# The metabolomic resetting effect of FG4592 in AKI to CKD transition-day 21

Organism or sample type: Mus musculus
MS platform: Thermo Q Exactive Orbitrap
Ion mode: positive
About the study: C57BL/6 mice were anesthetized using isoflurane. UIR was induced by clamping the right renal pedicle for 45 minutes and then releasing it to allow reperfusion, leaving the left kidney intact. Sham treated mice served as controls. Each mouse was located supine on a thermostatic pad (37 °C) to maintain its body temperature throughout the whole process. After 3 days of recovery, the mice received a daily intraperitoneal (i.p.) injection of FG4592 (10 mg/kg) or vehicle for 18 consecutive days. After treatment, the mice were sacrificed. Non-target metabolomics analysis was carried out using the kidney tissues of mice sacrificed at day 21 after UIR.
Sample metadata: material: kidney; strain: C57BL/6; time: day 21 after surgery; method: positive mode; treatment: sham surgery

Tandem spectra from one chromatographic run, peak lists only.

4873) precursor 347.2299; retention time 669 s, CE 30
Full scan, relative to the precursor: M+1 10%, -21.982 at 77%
{"mass_to_charge": [136.061, 151.847, 184.992, 347.230], "y": [3, 1, 1, 100]}

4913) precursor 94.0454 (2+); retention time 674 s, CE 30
{"mass_to_charge": [53.039, 54.035, 59.522, 68.527, 71.030, 71.530, 72.029, 78.038, 80.035, 80.536, 82.538, 91.055, 91.543, 105.045], "y": [9, 6, 9, 8, 100, 15, 6, 6, 52, 7, 28, 20, 8, 6]}

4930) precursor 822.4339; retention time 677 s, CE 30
{"mass_to_charge": [461.275, 482.311, 483.257, 519.256, 597.344, 600.311, 601.311, 614.361, 615.366, 618.325, 619.327, 748.409, 761.436, 762.435], "y": [16, 13, 13, 38, 22, 28, 13, 100, 33, 83, 38, 18, 32, 13]}

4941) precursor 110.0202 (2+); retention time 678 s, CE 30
{"mass_to_charge": [69.071, 72.938, 77.999, 86.007, 87.005, 87.506, 88.005, 94.012, 96.010, 97.010, 98.512, 113.964, 131.974], "y": [10, 2, 4, 3, 100, 6, 2, 2, 36, 6, 14, 25, 19]}

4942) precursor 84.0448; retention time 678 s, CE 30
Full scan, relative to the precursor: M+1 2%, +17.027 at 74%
{"mass_to_charge": [56.050, 57.034, 84.045], "y": [18, 1, 100]}

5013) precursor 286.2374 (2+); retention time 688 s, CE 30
{"mass_to_charge": [57.071, 62.061, 81.070, 88.076, 102.092, 123.117, 145.050, 183.029, 270.279, 271.283, 286.238, 388.306, 389.309, 510.417], "y": [5, 30, 15, 8, 100, 38, 17, 24, 31, 5, 12, 77, 19, 12]}

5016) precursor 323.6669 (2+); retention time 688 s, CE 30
{"mass_to_charge": [57.071, 71.086, 76.040, 84.045, 130.050, 149.023, 228.126, 241.134, 257.076, 259.090, 260.097, 340.251, 371.215, 397.233], "y": [21, 25, 17, 100, 43, 11, 36, 24, 12, 9, 9, 30, 12, 9]}

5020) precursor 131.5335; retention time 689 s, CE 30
{"mass_to_charge": [69.071, 84.045, 85.048, 86.097, 87.005, 88.005, 89.002, 96.010, 97.010, 98.008, 106.015, 111.020, 113.964, 115.964], "y": [3, 4, 9, 100, 42, 34, 7, 8, 46, 13, 5, 5, 7, 6]}

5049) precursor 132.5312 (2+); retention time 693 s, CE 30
{"mass_to_charge": [69.071, 86.097, 87.100, 88.005, 89.002, 97.010, 98.008, 99.513, 100.510, 106.015, 108.518, 109.515, 111.020, 115.964], "y": [3, 100, 7, 19, 14, 27, 23, 16, 15, 4, 7, 7, 3, 4]}

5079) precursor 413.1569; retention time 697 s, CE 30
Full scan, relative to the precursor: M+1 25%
{"mass_to_charge": [81.071, 95.086, 148.004, 322.128, 413.157], "y": [2, 1, 2, 1, 100]}

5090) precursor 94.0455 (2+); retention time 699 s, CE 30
{"mass_to_charge": [53.039, 54.035, 59.522, 67.055, 68.527, 71.030, 71.530, 78.038, 80.035, 80.535, 82.538, 91.055, 91.543, 105.045], "y": [11, 8, 12, 7, 9, 100, 13, 6, 60, 8, 28, 27, 8, 7]}

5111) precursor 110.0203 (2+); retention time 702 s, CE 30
{"mass_to_charge": [55.055, 69.071, 72.938, 77.999, 86.007, 87.005, 87.506, 88.004, 94.012, 96.010, 97.010, 98.512, 113.964, 131.974], "y": [2, 7, 2, 3, 3, 100, 6, 3, 2, 33, 5, 13, 24, 18]}

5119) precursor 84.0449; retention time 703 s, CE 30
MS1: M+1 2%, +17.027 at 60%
{"mass_to_charge": [55.055, 56.050, 84.045], "y": [1, 18, 100]}

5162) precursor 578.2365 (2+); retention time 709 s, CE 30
{"mass_to_charge": [81.070, 99.081, 109.102, 234.990, 277.000, 287.022, 291.017, 303.015, 305.032, 307.033, 315.016, 363.037, 393.047, 495.079], "y": [71, 48, 26, 21, 54, 19, 35, 45, 100, 23, 28, 58, 24, 19]}

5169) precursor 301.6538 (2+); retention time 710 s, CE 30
{"mass_to_charge": [57.071, 71.086, 76.040, 84.045, 130.050, 184.100, 197.190, 199.072, 215.064, 257.077, 296.225, 297.228, 327.188, 328.195], "y": [58, 55, 15, 100, 48, 70, 83, 15, 45, 16, 63, 16, 20, 18]}

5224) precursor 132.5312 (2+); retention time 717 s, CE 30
{"mass_to_charge": [86.097, 87.100, 88.005, 89.002, 97.010, 98.008, 99.513, 100.510, 106.015, 107.013, 108.518, 109.515, 112.018, 115.964], "y": [100, 6, 27, 22, 48, 39, 26, 23, 7, 6, 14, 12, 5, 7]}

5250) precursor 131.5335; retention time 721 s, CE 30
{"mass_to_charge": [84.045, 85.048, 86.097, 87.005, 88.005, 89.002, 96.010, 97.010, 98.008, 106.015, 107.013, 111.020, 113.964, 115.964], "y": [4, 9, 90, 42, 54, 14, 12, 100, 24, 15, 4, 10, 9, 12]}

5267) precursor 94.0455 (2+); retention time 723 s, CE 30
{"mass_to_charge": [53.039, 54.035, 59.522, 67.055, 68.527, 71.030, 71.530, 78.038, 80.035, 80.536, 82.538, 91.055, 91.543, 105.045], "y": [12, 14, 8, 8, 7, 100, 19, 7, 55, 8, 32, 26, 9, 9]}

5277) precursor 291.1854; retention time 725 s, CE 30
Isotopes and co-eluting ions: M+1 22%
{"mass_to_charge": [248.130, 291.186], "y": [1, 100]}

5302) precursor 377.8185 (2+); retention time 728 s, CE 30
{"mass_to_charge": [62.061, 81.070, 84.081, 102.092, 123.117, 126.022, 166.159, 234.178, 234.679, 284.185, 288.289, 302.196, 303.200, 424.306], "y": [4, 4, 24, 24, 20, 6, 5, 100, 30, 13, 8, 29, 4, 6]}

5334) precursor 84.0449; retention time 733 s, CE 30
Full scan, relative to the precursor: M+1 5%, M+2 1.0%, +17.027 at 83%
{"mass_to_charge": [55.055, 56.050, 84.045], "y": [1, 19, 100]}

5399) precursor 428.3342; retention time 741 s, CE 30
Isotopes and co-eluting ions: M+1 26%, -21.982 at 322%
{"mass_to_charge": [428.213, 428.335, 428.457], "y": [1, 100, 1]}

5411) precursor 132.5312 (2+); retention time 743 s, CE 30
{"mass_to_charge": [86.097, 88.005, 89.002, 97.010, 98.008, 99.513, 100.510, 106.015, 107.013, 108.518, 109.515, 111.020, 112.018, 115.964], "y": [100, 51, 40, 96, 77, 49, 43, 17, 13, 29, 22, 10, 9, 12]}

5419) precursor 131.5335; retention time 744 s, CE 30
{"mass_to_charge": [85.048, 86.097, 87.005, 88.005, 89.002, 96.010, 97.010, 98.008, 106.015, 107.013, 111.020, 113.964, 115.964, 116.972], "y": [7, 63, 37, 56, 13, 11, 100, 27, 16, 4, 11, 7, 13, 5]}

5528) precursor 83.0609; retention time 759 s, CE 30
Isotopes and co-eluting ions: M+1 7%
{"mass_to_charge": [55.055, 56.050, 59.050, 71.902, 83.061], "y": [58, 100, 4, 3, 26]}

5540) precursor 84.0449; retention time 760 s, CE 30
{"mass_to_charge": [55.055, 56.050, 57.034, 84.045], "y": [2, 17, 1, 100]}

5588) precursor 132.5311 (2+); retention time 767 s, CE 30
{"mass_to_charge": [86.097, 88.005, 89.002, 97.010, 98.008, 99.513, 100.510, 106.015, 107.013, 108.518, 109.515, 111.021, 115.964, 117.960], "y": [100, 57, 43, 99, 80, 56, 46, 17, 15, 30, 26, 10, 14, 11]}

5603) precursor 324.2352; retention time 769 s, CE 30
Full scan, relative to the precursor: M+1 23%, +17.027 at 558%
{"mass_to_charge": [85.029, 135.081, 136.084, 324.235], "y": [2, 100, 5, 4]}

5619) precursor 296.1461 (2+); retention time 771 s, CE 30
{"mass_to_charge": [57.071, 71.086, 81.070, 85.102, 95.086, 109.102, 183.092, 184.099, 197.107, 256.003, 256.263, 277.216, 278.248, 330.040], "y": [31, 33, 21, 14, 24, 16, 39, 29, 28, 26, 100, 14, 16, 21]}

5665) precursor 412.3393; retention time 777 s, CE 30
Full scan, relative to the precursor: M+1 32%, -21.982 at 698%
{"mass_to_charge": [184.074, 412.340], "y": [1, 100]}

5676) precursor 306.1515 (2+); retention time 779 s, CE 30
{"mass_to_charge": [69.071, 71.086, 81.070, 92.676, 93.070, 95.086, 109.065, 109.101, 121.101, 234.218, 260.201, 289.184, 289.216, 518.880], "y": [20, 19, 26, 100, 19, 25, 19, 28, 20, 20, 22, 22, 20, 20]}

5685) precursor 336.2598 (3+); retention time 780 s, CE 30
{"mass_to_charge": [81.070, 95.086, 102.092, 123.117, 193.139, 202.107, 283.263, 302.196, 312.253, 319.300, 340.321, 341.324, 345.239, 540.427], "y": [42, 21, 100, 94, 51, 48, 42, 34, 21, 18, 67, 18, 17, 12]}

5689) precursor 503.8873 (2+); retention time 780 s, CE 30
{"mass_to_charge": [81.070, 102.092, 104.107, 123.117, 184.073, 202.107, 283.263, 284.185, 340.321, 341.326, 445.270, 585.374, 586.377, 823.601], "y": [10, 100, 14, 32, 21, 22, 12, 13, 77, 12, 10, 18, 6, 10]}

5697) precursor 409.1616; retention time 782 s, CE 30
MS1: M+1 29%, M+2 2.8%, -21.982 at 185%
{"mass_to_charge": [57.071, 81.070, 95.086, 109.101, 126.022, 184.073, 289.104, 409.162], "y": [1, 1, 1, 1, 1, 1, 1, 100]}

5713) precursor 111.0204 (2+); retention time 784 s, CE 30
{"mass_to_charge": [55.055, 69.071, 87.005, 87.506, 88.005, 88.504, 96.010, 97.010, 98.008, 98.512, 106.015, 113.964, 115.964, 131.974], "y": [10, 38, 100, 8, 29, 19, 30, 46, 10, 15, 8, 30, 11, 19]}

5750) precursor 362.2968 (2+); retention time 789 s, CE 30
{"mass_to_charge": [57.071, 81.070, 85.065, 123.117, 126.022, 140.143, 184.133, 202.107, 283.263, 302.196, 312.253, 312.755, 340.321, 583.467], "y": [29, 23, 29, 53, 37, 21, 25, 68, 72, 24, 82, 40, 100, 20]}

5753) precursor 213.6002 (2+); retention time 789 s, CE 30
{"mass_to_charge": [95.086, 125.964, 131.930, 141.001, 143.975, 149.940, 155.975, 158.027, 167.951, 172.169, 172.956, 172.977, 185.071, 190.988], "y": [8, 8, 23, 8, 7, 100, 6, 11, 22, 11, 23, 18, 6, 9]}

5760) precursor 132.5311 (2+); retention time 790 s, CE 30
{"mass_to_charge": [86.097, 88.005, 89.002, 97.010, 98.008, 99.513, 100.510, 106.015, 107.013, 108.518, 109.515, 115.964, 117.960, 135.970], "y": [48, 52, 42, 100, 74, 55, 46, 15, 13, 33, 24, 16, 10, 9]}

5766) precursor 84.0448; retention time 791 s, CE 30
{"mass_to_charge": [56.050, 84.045], "y": [17, 100]}

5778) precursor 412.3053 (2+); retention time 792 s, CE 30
{"mass_to_charge": [81.071, 92.675, 123.117, 140.143, 184.074, 184.133, 202.107, 283.263, 312.253, 312.755, 324.217, 340.321, 341.243, 341.324], "y": [18, 11, 60, 15, 25, 26, 100, 62, 68, 33, 12, 74, 17, 14]}

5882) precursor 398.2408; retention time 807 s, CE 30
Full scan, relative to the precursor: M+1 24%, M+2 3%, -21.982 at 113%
{"mass_to_charge": [184.073, 264.267, 398.241], "y": [1, 1, 100]}

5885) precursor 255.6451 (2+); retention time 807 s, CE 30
{"mass_to_charge": [57.071, 71.086, 81.070, 83.086, 85.102, 95.086, 109.101, 166.985, 175.985, 187.985, 188.001, 190.001, 191.996, 208.011], "y": [45, 39, 16, 12, 24, 27, 12, 10, 12, 8, 22, 100, 22, 14]}

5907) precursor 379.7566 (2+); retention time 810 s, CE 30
{"mass_to_charge": [57.071, 71.086, 72.081, 81.070, 83.086, 85.102, 95.086, 97.102, 109.101, 241.021, 313.273, 403.214, 404.218, 405.215], "y": [100, 97, 37, 44, 36, 58, 75, 24, 40, 37, 47, 52, 24, 77]}

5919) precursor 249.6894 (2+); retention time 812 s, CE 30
{"mass_to_charge": [57.071, 60.082, 69.070, 71.086, 72.045, 83.086, 97.102, 115.552, 127.033, 186.106, 230.096, 231.097, 232.081, 232.102], "y": [15, 14, 21, 14, 17, 21, 20, 61, 21, 41, 31, 100, 12, 11]}

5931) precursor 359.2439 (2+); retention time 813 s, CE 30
{"mass_to_charge": [57.071, 105.070, 122.097, 183.050, 199.045, 200.046, 222.061, 223.118, 239.113, 240.114, 255.108, 256.109, 257.105, 279.181], "y": [20, 11, 28, 15, 61, 14, 8, 15, 33, 12, 100, 39, 10, 8]}

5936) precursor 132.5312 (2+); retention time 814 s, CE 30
{"mass_to_charge": [86.097, 88.005, 89.002, 97.010, 98.008, 99.513, 100.510, 106.015, 108.518, 109.515, 111.020, 112.018, 115.964, 117.960], "y": [100, 61, 50, 93, 76, 68, 56, 13, 27, 22, 15, 12, 13, 10]}

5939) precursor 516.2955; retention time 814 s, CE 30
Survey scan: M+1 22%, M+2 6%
{"mass_to_charge": [60.045, 102.092], "y": [100, 38]}

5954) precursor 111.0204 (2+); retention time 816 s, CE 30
{"mass_to_charge": [55.055, 68.050, 69.071, 83.050, 87.005, 88.005, 88.504, 96.010, 97.010, 98.008, 99.512, 106.015, 113.964, 115.964], "y": [89, 16, 100, 66, 39, 29, 30, 17, 64, 14, 11, 13, 14, 12]}

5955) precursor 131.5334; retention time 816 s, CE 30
{"mass_to_charge": [85.048, 86.097, 87.004, 88.005, 89.002, 97.010, 98.008, 100.015, 106.015, 107.013, 111.020, 112.018, 115.964, 116.972], "y": [7, 53, 8, 54, 12, 100, 24, 5, 15, 5, 13, 4, 12, 4]}

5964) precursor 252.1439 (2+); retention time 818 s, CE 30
{"mass_to_charge": [57.071, 71.086, 81.070, 83.086, 95.086, 109.101, 135.015, 170.998, 191.089, 200.156, 201.009, 205.105, 211.144, 224.092], "y": [67, 55, 39, 35, 53, 35, 55, 51, 36, 43, 100, 59, 50, 95]}

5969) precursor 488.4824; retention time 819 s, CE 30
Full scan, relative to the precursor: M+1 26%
{"mass_to_charge": [74.097, 184.074, 382.368, 488.483], "y": [11, 1, 1, 100]}

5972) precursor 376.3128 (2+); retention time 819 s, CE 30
{"mass_to_charge": [62.061, 81.070, 102.092, 123.117, 128.107, 302.196, 311.294, 312.298, 368.352, 369.356, 376.313, 441.332, 568.457, 569.460], "y": [19, 12, 100, 51, 5, 32, 31, 6, 55, 13, 10, 6, 12, 5]}

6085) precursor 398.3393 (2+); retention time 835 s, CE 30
{"mass_to_charge": [57.071, 69.071, 71.086, 81.070, 83.086, 84.081, 86.097, 95.086, 147.117, 184.073, 185.077, 264.269, 265.272, 298.310], "y": [7, 6, 6, 5, 6, 16, 9, 6, 5, 100, 6, 50, 10, 37]}

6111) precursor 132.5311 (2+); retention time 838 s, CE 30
{"mass_to_charge": [86.097, 88.005, 89.002, 97.010, 98.008, 99.513, 100.510, 106.015, 107.013, 108.518, 109.516, 111.020, 115.964, 117.960], "y": [63, 58, 45, 100, 84, 60, 43, 19, 11, 34, 26, 9, 16, 10]}

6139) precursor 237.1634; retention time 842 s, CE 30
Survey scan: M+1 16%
{"mass_to_charge": [52.894, 56.913, 96.970, 164.091], "y": [78, 75, 88, 100]}

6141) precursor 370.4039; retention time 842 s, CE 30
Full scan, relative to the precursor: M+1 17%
{"mass_to_charge": [58.388, 70.755, 77.960, 92.671, 92.677, 167.709, 190.316], "y": [35, 32, 35, 82, 100, 40, 39]}

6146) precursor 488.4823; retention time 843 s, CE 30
{"mass_to_charge": [50.362, 64.166, 80.677, 81.901, 139.301, 154.384, 424.409], "y": [66, 74, 63, 77, 100, 91, 78]}

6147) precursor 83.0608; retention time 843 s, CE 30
{"mass_to_charge": [50.754, 52.017, 71.880, 78.990], "y": [63, 100, 71, 85]}

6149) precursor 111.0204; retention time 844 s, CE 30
{"mass_to_charge": [51.022, 51.776, 57.069, 59.546, 63.814, 69.493, 80.324, 93.596, 95.410], "y": [77, 83, 77, 85, 87, 80, 92, 100, 99]}

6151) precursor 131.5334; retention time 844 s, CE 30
{"mass_to_charge": [50.701, 52.831, 54.637, 57.377, 76.288, 92.675], "y": [45, 48, 52, 55, 50, 100]}

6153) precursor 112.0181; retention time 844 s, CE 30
{"mass_to_charge": [51.090, 57.380, 58.667, 61.470, 62.157, 86.201, 105.582], "y": [94, 81, 92, 87, 100, 96, 100]}

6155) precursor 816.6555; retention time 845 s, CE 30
{"mass_to_charge": [67.918, 211.840, 216.223, 419.986], "y": [67, 88, 82, 100]}

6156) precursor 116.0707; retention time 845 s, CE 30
{"mass_to_charge": [52.902, 81.993, 105.302], "y": [77, 93, 100]}
